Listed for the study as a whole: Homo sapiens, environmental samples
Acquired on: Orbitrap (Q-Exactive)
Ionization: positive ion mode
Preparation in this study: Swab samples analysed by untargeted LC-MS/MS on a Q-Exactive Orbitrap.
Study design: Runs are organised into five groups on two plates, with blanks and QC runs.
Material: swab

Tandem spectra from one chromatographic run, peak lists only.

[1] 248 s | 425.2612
strong (>30%): 270.243 425.262
medium (5-30%): 200.053 205.049 271.246 275.127 357.096 367.256
weak (<5%): 99.044 125.096

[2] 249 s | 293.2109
strong (>30%): 81.070 93.070 95.051 95.086 99.081 107.086 123.081 127.112 151.112 275.205

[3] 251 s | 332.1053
strong (>30%): 137.060 140.014 167.070 177.029
medium (5-30%): 81.071 93.071 99.046 123.118 149.062 288.104

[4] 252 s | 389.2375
strong (>30%): 149.023 389.238
medium (5-30%): 167.034 343.197 371.228
weak (<5%): 149.068 372.229

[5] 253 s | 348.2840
strong (>30%): 226.216 227.220 228.223
medium (5-30%): 229.226 348.283
weak (<5%): 226.195

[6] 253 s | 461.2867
strong (>30%): 226.216
medium (5-30%): 227.220 328.248 329.251
weak (<5%): 95.087 99.046 107.086 125.097 227.128 270.243

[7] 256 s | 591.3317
strong (>30%): 97.103 123.082 125.098 141.093 189.115 227.128 240.232 245.139 387.244 415.232

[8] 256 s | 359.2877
strong (>30%): 226.216
medium (5-30%): 227.220 240.232
weak (<5%): 134.081

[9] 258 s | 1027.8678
strong (>30%): 240.232
medium (5-30%): 241.235 343.295
weak (<5%): 344.298

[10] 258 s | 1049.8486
strong (>30%): 365.277
medium (5-30%): 126.053 240.232 262.214 307.272 366.280 707.565
weak (<5%): 263.217 308.275 708.568

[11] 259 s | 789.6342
strong (>30%): 240.232 365.277
medium (5-30%): 126.053 262.218 307.277 366.287
weak (<5%): 83.050 241.239 343.300 371.151

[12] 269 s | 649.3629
strong (>30%): 125.098 189.115 227.127 649.373
medium (5-30%): 97.102 107.087 123.044 140.070 191.106 245.143

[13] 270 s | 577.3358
strong (>30%): 227.128 577.334
medium (5-30%): 83.050 107.087 125.098 189.115 363.214 397.229 437.258 463.269

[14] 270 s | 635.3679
strong (>30%): 97.103 125.098 139.075 189.112 227.128 415.232
medium (5-30%): 107.087 167.072 213.115 245.142

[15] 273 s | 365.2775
strong (>30%): 126.053 171.138 240.232 262.214 307.271
medium (5-30%): 88.077 95.087 106.087 263.217 308.281

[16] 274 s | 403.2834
strong (>30%): 270.243
medium (5-30%): 106.087 226.217 271.246
weak (<5%): 88.077 95.086 109.102 227.220 368.317 386.326

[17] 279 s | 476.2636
strong (>30%): 133.065 297.133
medium (5-30%): 99.044 107.087 134.068 151.077 279.123 298.142 317.173
weak (<5%): 125.096

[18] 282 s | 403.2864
strong (>30%): 270.242
medium (5-30%): 226.216 271.246
weak (<5%): 81.071 93.071 107.086 109.103 229.147 233.118 377.137

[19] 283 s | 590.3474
strong (>30%): 97.103 123.082 125.098 189.115 227.132 245.143 555.314
medium (5-30%): 95.087 369.227 413.217

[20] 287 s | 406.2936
strong (>30%): 121.040 389.243 406.293
medium (5-30%): 81.071 95.087 390.254
weak (<5%): 121.103 125.098 139.052 155.145

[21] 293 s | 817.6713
strong (>30%): 268.263 393.310
medium (5-30%): 89.061 95.050 106.087 125.098 227.130 288.257 335.309 394.317

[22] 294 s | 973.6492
strong (>30%): 268.263
medium (5-30%): 268.236 269.267 371.326
weak (<5%): 372.330

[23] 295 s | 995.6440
strong (>30%): 268.263 393.309
medium (5-30%): 126.053 290.245 335.302 394.311
weak (<5%): 95.087 269.270 288.256 336.310

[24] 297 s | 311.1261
strong (>30%): 142.939 311.126
weak (<5%): 81.070 93.070 95.086 107.086 109.102 121.101 144.934 293.211

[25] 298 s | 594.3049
strong (>30%): 311.126
medium (5-30%): 142.939 312.129
weak (<5%): 125.096 313.123 407.203

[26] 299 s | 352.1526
strong (>30%): 142.939 311.126
medium (5-30%): 312.129
weak (<5%): 81.070 93.070 95.086 103.076 107.086 109.103 313.125

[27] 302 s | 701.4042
strong (>30%): 163.003 345.170
medium (5-30%): 346.174
weak (<5%): 89.060 118.087 144.993 164.007 164.998 227.200 539.318

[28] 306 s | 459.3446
strong (>30%): 282.279
medium (5-30%): 283.282 326.305 327.308
weak (<5%): 109.101 340.285

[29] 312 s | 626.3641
strong (>30%): 355.152
medium (5-30%): 142.939 227.200 356.155 357.148
weak (<5%): 89.060 133.086 227.127

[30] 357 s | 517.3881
strong (>30%): 392.373
medium (5-30%): 89.060 151.096 347.315 393.377
weak (<5%): 348.319 375.220 392.326 394.380 517.383

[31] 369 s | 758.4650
strong (>30%): 633.454 634.458
medium (5-30%): 635.460 677.480 678.484
weak (<5%): 89.060 117.091 133.086 679.487

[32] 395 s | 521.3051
strong (>30%): 441.355 442.358
medium (5-30%): 397.328
weak (<5%): 363.171 398.331 443.361

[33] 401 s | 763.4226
strong (>30%): 763.424
medium (5-30%): 529.407 573.433 643.476 644.476
weak (<5%): 89.061 133.088 530.422 574.445 684.574

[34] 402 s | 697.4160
strong (>30%): 573.433 617.459 618.463
medium (5-30%): 574.437
weak (<5%): 485.390 486.392 529.419 601.497 617.318 619.466

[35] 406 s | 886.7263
strong (>30%): 89.061 131.107
medium (5-30%): 117.092 129.092 143.109 145.124 149.119 203.167 221.178 789.626

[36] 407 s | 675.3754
strong (>30%): 675.372
medium (5-30%): 112.088 115.077 117.092 226.903 485.390 555.434
weak (<5%): 175.134 441.363 556.435

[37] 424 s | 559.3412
strong (>30%): 222.965 279.027
medium (5-30%): 127.023 128.923 204.954 223.971 261.020 280.030 281.027 335.090

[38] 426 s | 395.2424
strong (>30%): 395.241
medium (5-30%): 110.072 189.008 331.183 349.194 349.241
weak (<5%): 91.927 187.029 303.233 333.176

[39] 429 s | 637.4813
strong (>30%): 233.190 619.471 620.475
medium (5-30%): 89.061 177.130 219.105 293.158 295.168 349.223 563.412

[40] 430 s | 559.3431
strong (>30%): 222.965 279.027
medium (5-30%): 128.924 280.030 335.095
weak (<5%): 85.077 89.061 112.088 204.957 281.028

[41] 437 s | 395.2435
strong (>30%): 349.241 395.240
medium (5-30%): 174.992 189.007 303.234 331.181 349.194 350.243
weak (<5%): 116.974 173.012

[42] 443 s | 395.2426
strong (>30%): 349.234 395.241
medium (5-30%): 303.234 331.184 349.195 350.243
weak (<5%): 85.077 158.966 173.012 350.197

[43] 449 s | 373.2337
strong (>30%): 90.977 327.227
medium (5-30%): 130.020 328.236
weak (<5%): 123.119 187.843 269.271 276.753

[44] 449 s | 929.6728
strong (>30%): 929.669
weak (<5%): 111.102 197.132 713.486 913.382

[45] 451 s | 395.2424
strong (>30%): 349.241 395.240
medium (5-30%): 90.977 158.964 206.120 303.232 331.185 349.196 350.243
weak (<5%): 174.993

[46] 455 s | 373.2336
strong (>30%): 90.977 327.227
medium (5-30%): 328.230 373.239
weak (<5%): 81.071 87.093 186.079 200.809 258.794 327.193

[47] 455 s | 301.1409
strong (>30%): 109.077 110.072 111.093 112.088 151.099 240.236 261.189
medium (5-30%): 80.949 83.061 90.978

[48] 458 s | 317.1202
strong (>30%): 317.121
medium (5-30%): 80.948 82.946 90.978
weak (<5%): 97.077 106.088 110.073 112.088 113.061 271.170

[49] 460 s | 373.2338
strong (>30%): 90.977 327.227
medium (5-30%): 327.193 328.231 373.235
weak (<5%): 201.130 315.195

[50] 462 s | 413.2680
strong (>30%): 90.978 327.227 413.274
medium (5-30%): 80.949 85.077 301.146 345.205 373.239
weak (<5%): 189.018 406.747

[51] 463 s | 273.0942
strong (>30%): 273.094
medium (5-30%): 80.948 90.056 150.105 165.009 174.009 233.080
weak (<5%): 124.088 176.009 231.126

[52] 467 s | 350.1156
strong (>30%): 268.062 309.088
medium (5-30%): 80.948 90.977 227.038 229.018 269.065 270.060 310.075 311.088

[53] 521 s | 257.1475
strong (>30%): 140.068
medium (5-30%): 197.893 215.904 217.963 234.956 253.885 257.151
weak (<5%): 200.921 213.887 234.934

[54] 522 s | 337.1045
strong (>30%): 337.105
medium (5-30%): 81.550 119.713 128.072 262.595 315.889 327.449 331.464
weak (<5%): 113.491
